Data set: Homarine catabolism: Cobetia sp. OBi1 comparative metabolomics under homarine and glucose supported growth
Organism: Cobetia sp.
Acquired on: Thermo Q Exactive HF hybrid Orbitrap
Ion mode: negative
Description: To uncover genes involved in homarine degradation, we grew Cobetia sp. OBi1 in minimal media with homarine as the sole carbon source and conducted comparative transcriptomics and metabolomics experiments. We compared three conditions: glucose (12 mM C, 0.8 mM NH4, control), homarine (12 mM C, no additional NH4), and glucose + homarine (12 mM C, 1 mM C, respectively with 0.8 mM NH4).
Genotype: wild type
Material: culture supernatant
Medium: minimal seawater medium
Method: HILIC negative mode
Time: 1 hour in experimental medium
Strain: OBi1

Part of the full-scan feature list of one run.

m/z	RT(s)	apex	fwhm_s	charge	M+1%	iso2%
71.013	1019	7.4e4	22	-	-	-
61.001	1021	2.5e5	7	-	-	-
227.131	1023	7.0e4	8	-	-	-
115.003	1024	8.4e4	65	-	-	-
61.027	1024	8.1e4	6	-	-	-
89.013	1024	7.6e4	6	-	-	-
119.061	1024	5.9e4	11	-	-	-
61.036	1025	8.1e4	7	-	-	-
299.067	1025	6.1e4	8	-	-	-
249.970	1025	5.7e4	11	-	-	-
227.135	1026	8.6e4	35	-	-	-
173.957	1026	4.9e4	12	-	-	-
82.960	1027	7.1e4	12	-	-	-
293.177	1027	6.6e4	27	-	-	-
157.011	1028	1.6e5	17	-	-	-
320.896	1028	6.6e4	17	-	-	-
220.936	1028	5.0e4	9	-	-	-
61.001	1029	3.1e5	93	-	-	-
179.057	1029	7.6e4	5	-	-	-
206.163	1029	6.2e4	5	-	-	-
135.067	1029	7.5e4	7	-	-	-
228.089	1029	6.8e4	7	-	-	-
107.043	1030	2.5e5	7	-	-	-
84.019	1030	1.0e5	10	-	-	-
184.063	1030	8.5e4	12	-	-	-
115.014	1030	6.3e4	33	-	-	-
283.630	1031	6.8e4	15	-	-	-
221.155	1031	5.1e4	9	-	-	-
66.009	1032	4.1e5	6	-	-	-
69.008	1032	1.8e5	11	-	-	-
127.050	1032	9.9e4	17	-	-	-
76.987	1032	9.7e4	10	-	-	-
72.992	1032	9.1e4	19	-	-	-
104.024	1032	8.5e4	14	-	-	-
270.993	1032	7.0e4	10	-	-	-
124.040	1032	5.7e4	32	-	-	-
75.008	1033	3.7e5	179	-	-	-
154.959	1034	5.6e4	16	-	-	-
143.071	1034	5.0e4	32	-	-	-
117.055	1036	5.5e4	11	-	-	-
